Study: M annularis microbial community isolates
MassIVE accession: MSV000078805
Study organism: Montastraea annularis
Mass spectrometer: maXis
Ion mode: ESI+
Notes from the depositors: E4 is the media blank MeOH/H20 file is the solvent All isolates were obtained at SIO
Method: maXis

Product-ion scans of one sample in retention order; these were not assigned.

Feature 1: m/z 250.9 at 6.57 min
107.0 24
149.9 34
151.0 24
155.9 23
157.0 21
191.9 25
203.1 22
203.5 22
212.9 23
213.0 25
216.9 69
217.9 23
218.4 20
220.4 20
223.9 20
230.9 22
234.9 100
236.0 33

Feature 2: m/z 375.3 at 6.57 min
158.7 18
241.9 21
263.9 19
290.9 16
298.5 25
299.9 25
305.5 16
311.9 24
318.2 20
321.5 22
330.9 22
338.9 31
350.9 20
354.9 41
356.4 17
356.9 30
372.9 19
375.3 100

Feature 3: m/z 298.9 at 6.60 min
113.1 52
140.9 56
155.0 48
176.9 50
199.0 49
205.5 47
205.9 43
212.9 75
214.9 100
225.2 57
240.2 41
242.9 53
248.9 41
253.3 42
267.0 43
269.9 47
282.9 49
296.2 41

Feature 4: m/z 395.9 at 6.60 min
199.0 40
269.5 40
274.9 44
323.2 53
339.4 43
344.5 43
347.6 54
351.9 44
354.9 41
355.3 43
356.9 39
357.8 39
359.4 50
359.9 62
371.9 59
372.9 40
377.9 100
396.3 46

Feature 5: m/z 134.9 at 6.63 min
102.7 4
116.5 51
120.1 49
125.0 100
134.9 37

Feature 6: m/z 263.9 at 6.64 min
161.9 59
180.9 76
184.0 45
189.0 60
189.1 55
199.0 92
199.5 53
202.9 46
207.0 65
217.0 61
218.9 56
225.4 50
230.9 79
239.4 54
239.9 100
245.9 62
262.1 46
262.2 47

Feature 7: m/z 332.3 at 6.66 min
200.9 30
214.9 29
225.6 32
259.6 35
264.9 30
276.9 39
288.9 43
294.9 34
297.9 39
299.9 46
300.9 36
311.1 31
311.4 29
312.9 30
317.6 46
318.1 43
332.3 100
332.4 30

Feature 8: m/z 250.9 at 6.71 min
138.0 39
167.9 38
175.9 45
191.9 40
194.9 37
198.9 44
200.9 55
204.0 40
214.9 40
215.9 44
216.9 86
217.9 48
219.9 52
221.9 62
223.1 39
226.9 43
230.9 53
235.0 100

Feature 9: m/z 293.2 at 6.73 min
176.9 34
181.1 26
183.9 25
191.9 25
214.9 31
224.9 34
230.9 28
234.4 25
236.4 35
252.4 29
260.9 49
265.9 30
267.9 29
270.1 29
278.2 26
282.4 32
293.2 100
293.2 43

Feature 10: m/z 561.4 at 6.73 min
224.9 19
293.2 16
342.8 15
384.2 19
432.8 17
438.0 18
446.9 23
449.8 18
464.3 17
466.3 19
488.9 19
497.5 18
499.5 15
507.8 26
511.6 17
559.4 26
561.2 17
561.4 100

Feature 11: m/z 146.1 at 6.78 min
98.0 57
104.0 39
115.0 57
116.0 71
117.0 7
122.0 91
123.0 43
124.0 32
127.0 12
130.0 100
130.2 22
132.0 48
134.0 64
143.0 57
146.1 57
146.1 79
146.4 20

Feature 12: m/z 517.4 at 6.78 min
197.1 13
292.9 19
293.4 18
294.1 15
347.2 18
385.2 13
393.8 14
402.2 16
419.9 15
431.8 14
441.8 13
463.2 12
468.8 12
470.8 12
471.3 13
482.8 16
489.3 15
517.4 100

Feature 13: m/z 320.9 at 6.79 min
196.9 63
227.9 58
229.1 54
234.4 45
241.9 56
253.4 59
258.9 55
269.9 61
271.4 53
288.7 46
290.9 55
297.6 73
298.9 54
298.9 48
299.9 100
311.2 47
311.9 56
312.2 68

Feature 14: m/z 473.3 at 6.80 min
165.9 22
237.1 21
273.1 21
301.9 27
330.2 22
344.1 21
357.9 25
360.8 23
370.7 22
398.9 25
414.1 21
417.8 23
422.9 22
426.8 25
434.3 22
435.8 27
449.4 22
473.3 100

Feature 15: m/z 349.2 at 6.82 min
120.9 9
196.9 9
199.1 9
230.9 9
255.9 8
255.9 12
258.9 13
270.4 9
270.9 10
282.9 8
285.7 9
304.3 8
304.3 9
309.0 9
318.0 10
320.3 11
322.6 9
349.2 100

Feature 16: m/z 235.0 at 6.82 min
124.9 30
149.0 33
158.9 29
164.9 30
175.9 32
193.9 36
195.0 30
198.9 31
202.9 33
203.0 42
210.0 35
213.9 100
214.0 32
214.9 37
216.9 44
222.9 35
232.9 46
234.9 68

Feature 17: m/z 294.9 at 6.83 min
158.9 37
166.9 57
190.5 52
214.9 100
232.9 50
234.9 50
250.9 39
254.0 44
256.4 40
263.4 43
274.5 39
274.7 49
276.0 38
278.9 43
279.2 39
280.0 37
281.1 56
290.6 41

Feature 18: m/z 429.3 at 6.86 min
260.9 15
286.0 16
294.8 17
311.4 16
324.3 18
331.2 17
340.4 16
351.1 19
359.9 17
360.4 20
362.0 15
382.4 20
383.2 15
390.1 16
406.2 26
413.4 17
427.3 16
429.3 100

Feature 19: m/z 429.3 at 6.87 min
277.1 20
311.9 22
315.3 18
323.1 18
340.9 18
343.9 18
350.9 19
352.9 20
360.9 26
364.9 18
365.2 19
365.8 19
381.0 21
384.3 24
390.9 18
399.3 25
413.1 23
429.3 100

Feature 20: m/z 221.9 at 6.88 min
102.0 56
134.9 100
139.0 44
149.0 52
162.9 97
164.0 57
175.0 42
180.9 62
181.0 50
189.1 60
189.5 55
191.6 53
193.1 50
199.0 43
200.9 52
202.9 41
204.9 41
212.6 60

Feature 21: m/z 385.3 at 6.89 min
195.0 18
209.7 17
224.9 19
232.2 25
269.9 17
277.0 17
312.5 20
321.9 18
324.4 17
325.3 18
342.9 36
349.5 22
353.7 18
357.0 19
361.8 21
365.9 19
385.2 17
385.3 100

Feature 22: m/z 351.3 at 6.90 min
197.9 40
207.7 34
214.9 36
231.9 39
261.9 39
263.8 32
290.8 41
308.0 40
311.9 42
316.1 40
320.9 38
321.4 55
326.8 34
329.9 32
337.1 42
339.9 32
351.3 100
351.3 39

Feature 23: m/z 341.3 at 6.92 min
100.0 12
158.9 11
217.1 12
221.9 13
222.9 14
225.9 12
246.9 16
276.3 13
282.4 12
291.9 13
297.2 13
298.9 14
302.4 15
302.9 14
323.6 14
332.6 12
336.9 12
341.3 100

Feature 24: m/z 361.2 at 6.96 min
181.2 12
207.1 13
264.0 14
272.4 14
278.9 14
287.9 16
293.2 12
311.9 17
319.4 15
319.9 13
325.2 14
329.9 26
330.9 15
335.7 16
338.9 13
349.1 12
359.2 12
361.2 100

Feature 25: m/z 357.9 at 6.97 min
227.9 100
248.9 56
262.9 67
271.9 57
272.4 61
288.5 57
307.3 85
308.9 71
309.4 71
318.9 68
319.4 83
326.4 65
335.2 60
335.9 62
341.4 64
341.9 57
342.4 83
356.3 58

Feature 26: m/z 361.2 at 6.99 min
159.1 9
171.1 10
182.7 9
206.8 10
236.5 9
252.9 10
269.9 11
298.9 11
299.9 11
303.9 10
309.0 9
313.9 10
320.5 9
328.4 10
329.9 10
330.9 12
339.4 9
361.2 100

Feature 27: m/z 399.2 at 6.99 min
104.2 28
264.9 45
269.9 24
297.9 23
306.9 23
311.8 25
327.9 33
337.9 25
340.5 31
346.5 26
350.4 31
357.9 24
366.9 31
369.9 26
370.5 23
376.5 24
380.2 33
399.2 100

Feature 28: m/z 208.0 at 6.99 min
133.0 48
133.4 51
140.0 61
141.0 50
166.9 57
167.0 50
167.5 70
171.9 61
175.0 57
176.0 60
176.5 51
178.5 55
184.0 62
185.0 100
193.5 63
194.0 63
197.0 48
198.1 53

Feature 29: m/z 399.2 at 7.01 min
159.0 52
196.9 39
271.2 40
271.9 45
278.8 40
298.9 41
301.4 38
301.8 40
302.4 45
329.9 49
330.4 54
332.9 38
345.9 45
359.9 100
361.9 43
378.9 45
379.9 61
399.2 84

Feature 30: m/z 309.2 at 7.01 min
197.9 33
202.9 33
221.9 36
228.8 31
231.9 31
243.9 30
251.1 38
263.4 32
269.9 30
270.4 36
277.5 38
278.9 34
283.9 33
284.2 33
291.9 33
293.4 33
309.1 45
309.2 100

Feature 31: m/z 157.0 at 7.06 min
98.0 12
107.0 29
116.0 36
117.3 4
120.9 24
125.0 31
126.0 36
134.0 100
134.0 40
134.5 37
134.6 42
134.9 36
143.0 17
149.3 33
152.4 16
157.0 30

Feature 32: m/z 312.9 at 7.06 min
146.1 54
192.5 62
240.9 50
263.9 45
270.9 71
279.9 53
282.4 49
282.9 61
286.9 57
291.4 48
291.9 58
292.9 48
293.4 45
294.9 68
299.9 48
300.9 47
311.2 46
312.9 100

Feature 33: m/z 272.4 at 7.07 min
162.1 53
170.9 50
191.9 62
195.4 55
198.9 73
207.9 52
214.9 72
219.2 54
232.9 100
235.0 56
238.4 57
242.9 55
243.9 57
247.9 48
252.4 56
260.9 86
261.9 62
263.9 48

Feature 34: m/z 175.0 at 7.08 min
116.0 36
117.0 50
121.0 36
121.9 39
125.0 34
134.0 55
134.9 39
135.1 35
147.1 33
148.1 34
157.0 100
158.0 54
160.0 37
164.0 37
165.1 34
173.0 66
175.0 90
175.0 45

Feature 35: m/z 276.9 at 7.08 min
164.9 28
180.9 26
183.9 37
199.7 27
213.9 42
216.9 100
217.0 31
218.9 29
220.9 28
228.9 31
229.4 29
230.9 37
235.0 96
237.9 30
243.4 30
251.5 28
253.0 31
258.0 46

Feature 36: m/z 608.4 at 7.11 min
113.1 41
121.1 42
198.1 100
282.1 39
318.8 60
342.8 50
433.3 46
467.4 54
468.4 42
482.8 40
494.8 58
498.3 44
522.8 44
528.9 53
533.9 55
548.3 49
608.4 58
608.4 46

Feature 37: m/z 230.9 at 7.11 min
145.9 67
155.0 95
158.9 80
176.0 85
176.9 66
177.3 62
177.6 61
182.9 67
185.0 82
187.9 79
196.9 62
204.1 67
207.9 82
217.6 100
218.4 74
219.9 74
227.0 84
230.9 70

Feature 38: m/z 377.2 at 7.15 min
179.1 12
221.1 20
243.9 16
302.3 13
306.3 13
330.9 14
335.2 13
335.4 16
336.2 13
338.9 13
341.9 15
344.9 14
346.0 14
354.5 13
360.2 19
360.4 14
367.9 15
377.2 100

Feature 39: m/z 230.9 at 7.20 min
126.0 40
155.8 55
162.1 48
165.7 49
173.9 67
181.9 44
185.0 50
187.1 49
191.9 53
198.4 46
200.9 100
206.4 54
208.4 78
214.2 50
214.9 53
217.9 52
224.9 54
229.1 41

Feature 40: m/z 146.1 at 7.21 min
100.1 29
104.0 53
104.0 30
105.7 17
105.9 10
122.0 45
124.0 29
125.0 31
130.0 24
130.0 44
132.0 21
133.1 34
136.9 19
140.9 18
144.0 21
146.1 100

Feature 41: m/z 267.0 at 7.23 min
134.9 42
180.1 38
195.0 41
203.1 43
205.9 49
218.1 38
219.9 45
225.9 47
231.9 38
239.2 45
240.4 100
240.9 50
242.9 43
243.4 40
245.4 58
252.1 38
261.0 38
265.2 39

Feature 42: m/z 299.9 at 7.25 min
145.4 32
195.0 31
233.9 60
236.9 52
248.9 40
251.9 30
254.9 41
258.9 40
269.4 27
269.9 35
276.9 48
282.2 41
282.9 60
283.9 100
284.9 40
288.4 35
298.2 31
298.4 27

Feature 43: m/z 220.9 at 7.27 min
107.4 38
116.9 45
122.1 100
125.1 36
155.0 32
159.0 37
169.9 36
176.0 49
180.0 50
180.9 51
182.9 36
185.0 50
200.4 44
200.6 55
200.9 32
203.2 36
206.9 33
217.0 37

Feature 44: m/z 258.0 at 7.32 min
140.9 51
172.0 33
177.4 48
190.0 41
195.0 49
198.9 84
216.9 44
219.0 37
221.9 41
230.5 33
232.9 37
233.9 37
234.9 55
236.9 37
237.6 36
244.9 33
253.0 100
253.2 37

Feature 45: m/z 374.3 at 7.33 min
223.1 43
227.2 31
233.6 34
249.9 31
273.9 33
292.8 31
304.9 30
319.9 30
322.9 36
330.9 32
332.9 37
345.9 34
352.9 31
354.9 31
355.2 31
359.9 37
368.9 32
374.3 100

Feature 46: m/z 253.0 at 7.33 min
158.9 32
185.9 28
196.9 31
198.9 35
200.9 28
204.6 29
208.4 30
213.0 28
213.6 33
215.9 28
216.9 30
223.9 28
231.4 35
232.9 32
232.9 35
235.0 100
239.9 28
248.9 28

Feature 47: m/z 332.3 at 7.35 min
118.9 44
131.0 56
166.6 46
260.0 56
260.9 47
269.2 51
269.9 49
276.9 49
285.2 54
287.0 53
290.9 49
292.9 54
294.9 75
299.4 48
299.9 66
315.2 45
316.9 51
332.3 100

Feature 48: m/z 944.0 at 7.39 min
252.6 49
395.6 24
614.5 100
648.2 31
715.7 22
759.3 21
766.9 19
772.3 33
794.6 42
803.1 25
820.6 20
827.9 23
847.6 38
930.6 27
938.2 20
943.6 48
944.0 83
944.1 30

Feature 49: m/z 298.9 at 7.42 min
126.8 40
153.1 42
158.9 34
173.0 37
186.9 50
194.9 37
212.1 40
214.9 58
230.9 58
232.9 100
250.9 52
257.2 43
273.1 36
276.9 38
280.9 51
285.9 42
286.9 45
296.9 37

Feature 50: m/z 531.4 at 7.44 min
214.9 36
242.1 43
350.8 45
360.8 41
360.9 31
367.8 28
437.2 52
442.8 39
451.8 51
463.8 36
484.1 27
502.8 35
506.8 31
508.2 37
528.6 43
529.8 28
531.3 35
531.4 100

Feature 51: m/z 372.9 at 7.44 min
202.9 50
233.7 62
297.5 47
315.9 32
317.9 58
318.9 35
324.2 34
324.4 44
329.9 46
331.9 53
333.4 54
336.9 47
337.9 39
339.9 38
340.2 100
349.4 43
354.9 39
371.2 42

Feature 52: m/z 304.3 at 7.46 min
125.1 38
141.0 38
152.7 37
182.0 38
204.1 38
212.1 39
220.9 38
221.9 44
227.9 44
250.4 46
263.9 38
266.9 37
270.4 38
277.3 44
277.4 54
278.9 51
304.3 40
304.3 100

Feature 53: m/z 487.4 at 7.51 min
300.9 38
314.8 33
351.9 36
368.9 77
388.9 35
392.8 38
399.9 42
410.8 88
410.9 43
427.4 34
428.9 65
429.8 37
442.2 45
446.9 62
450.5 38
464.9 47
466.9 34
487.4 100

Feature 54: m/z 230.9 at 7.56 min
157.0 43
173.9 46
178.1 48
182.9 60
183.4 61
183.9 46
184.5 46
189.0 52
192.5 46
200.9 100
202.4 50
210.9 45
213.9 63
215.9 43
216.6 49
220.9 42
222.9 60
230.9 44

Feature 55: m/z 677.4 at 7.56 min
227.1 31
245.1 34
402.1 30
458.3 42
483.8 21
486.8 26
505.3 28
522.8 32
541.7 19
552.8 24
555.0 29
589.2 23
603.8 21
604.1 39
614.9 25
620.7 28
674.5 30
677.4 100

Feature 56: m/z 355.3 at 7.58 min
116.9 30
192.9 34
220.9 52
223.9 32
232.9 30
288.9 36
289.9 28
290.9 46
291.9 33
308.9 35
309.9 30
313.3 40
313.9 35
335.9 38
348.4 47
353.4 32
355.1 38
355.3 100

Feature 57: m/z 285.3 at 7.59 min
114.3 53
178.9 53
199.9 57
207.4 53
216.7 73
219.9 55
220.9 53
234.9 39
236.6 54
245.9 53
251.6 55
260.9 53
261.4 43
261.4 77
262.9 51
265.2 45
269.9 100
285.3 45

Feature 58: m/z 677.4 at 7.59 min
184.1 36
251.1 19
466.8 25
519.1 25
533.7 20
549.8 22
572.2 24
572.7 36
577.8 24
584.8 21
600.8 26
604.8 20
613.8 29
626.8 22
631.4 21
637.1 35
653.6 20
677.4 100

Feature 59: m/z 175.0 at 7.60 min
96.0 24
99.0 26
99.3 24
107.0 31
121.0 29
126.0 33
134.9 23
134.9 31
137.5 35
144.0 29
144.5 27
146.1 33
157.0 25
157.0 37
158.0 25
160.1 27
173.1 24
175.0 100

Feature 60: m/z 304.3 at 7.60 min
98.4 28
203.8 33
204.9 33
212.2 25
230.9 25
245.9 30
252.9 35
263.9 24
269.9 28
270.1 27
270.6 25
272.1 28
273.9 30
290.9 24
294.4 31
298.9 32
302.1 28
304.3 100

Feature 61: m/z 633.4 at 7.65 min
159.0 56
290.6 33
323.2 41
343.0 22
455.2 44
494.1 47
497.2 30
518.4 70
528.0 36
531.8 44
544.8 34
548.8 57
565.1 25
588.4 26
602.7 38
608.7 25
614.8 40
633.4 100

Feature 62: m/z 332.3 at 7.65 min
220.9 41
232.9 52
252.9 53
261.4 39
261.9 48
281.9 41
283.9 43
284.9 41
285.4 41
294.9 44
297.4 62
299.4 46
299.9 99
301.4 48
309.4 39
329.9 46
332.0 47
332.3 100

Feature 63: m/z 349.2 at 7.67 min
132.0 29
229.1 26
252.6 32
252.9 25
268.2 34
282.9 27
285.2 39
285.9 26
286.2 28
288.9 29
290.9 26
290.9 27
297.9 30
300.4 28
303.2 58
329.9 53
347.2 27
349.2 100

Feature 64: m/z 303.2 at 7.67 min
132.9 47
213.9 53
229.0 52
232.9 48
238.5 42
243.0 44
258.6 50
258.9 49
260.9 100
263.9 65
268.1 53
269.0 44
269.9 51
271.7 47
273.4 48
286.9 42
292.0 56
301.0 50

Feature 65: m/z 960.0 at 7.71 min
166.0 27
655.7 25
695.7 24
731.2 32
818.6 29
824.1 35
824.7 30
828.1 30
841.8 25
844.6 30
848.7 34
857.2 26
867.6 32
868.0 29
899.6 27
909.4 38
929.6 24
960.0 100

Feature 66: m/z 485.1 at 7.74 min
270.9 23
281.9 31
334.9 25
362.9 23
374.8 26
384.0 28
392.8 38
412.7 28
414.8 34
442.2 33
442.3 25
442.9 24
446.9 30
447.1 26
464.5 30
464.9 27
482.9 23
485.1 100

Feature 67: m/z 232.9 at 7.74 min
112.1 47
139.0 29
140.9 41
155.9 48
174.9 41
176.9 36
186.9 30
192.9 38
194.4 49
198.9 40
199.4 47
201.0 46
201.4 48
203.1 28
208.4 100
216.9 34
217.9 44
230.9 53

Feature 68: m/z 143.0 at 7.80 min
104.0 30
110.0 56
111.3 47
118.1 46
122.0 39
124.5 35
132.0 100
133.4 16

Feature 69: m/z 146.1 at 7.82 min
96.2 18
104.0 91
106.0 43
118.1 15
121.6 51
122.0 100
122.0 15
124.0 48
130.0 41
132.0 40
132.1 20
132.1 52
134.0 49
134.0 42
146.1 97

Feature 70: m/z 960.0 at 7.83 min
312.9 26
394.2 29
601.8 31
680.8 24
787.6 22
808.2 26
820.6 20
828.1 54
828.6 23
846.3 34
875.6 28
924.9 30
925.6 21
956.6 43
956.7 28
956.7 26
960.0 100
960.0 20

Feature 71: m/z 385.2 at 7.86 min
145.0 100
163.0 57
217.0 88
222.5 58
226.0 51
235.0 62
241.0 56
242.9 64
250.9 55
253.0 83
306.9 59
307.0 58
337.4 59
343.2 58
356.9 59
364.5 70
369.7 68
385.2 97

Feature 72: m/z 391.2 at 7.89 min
131.0 14
151.0 13
152.0 13
156.9 12
202.9 13
265.9 16
268.3 16
276.3 15
277.1 12
281.4 15
324.2 18
342.6 12
359.7 12
368.9 16
368.9 16
378.7 12
380.4 12
391.2 100

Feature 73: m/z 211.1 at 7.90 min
113.1 66
116.0 70
118.0 87
118.1 80
136.0 79
144.0 80
145.0 100
165.6 72
167.0 89
171.8 80
176.0 94
178.6 73
182.9 89
185.0 69
195.0 72
204.5 72
208.1 89
211.1 70

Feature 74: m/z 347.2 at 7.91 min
115.0 28
141.0 23
143.0 100
161.0 41
285.3 22
286.0 22
289.9 21
295.2 18
302.9 18
305.2 17
308.0 18
320.9 17
322.9 22
326.2 23
329.9 24
333.9 18
335.0 23
347.3 25
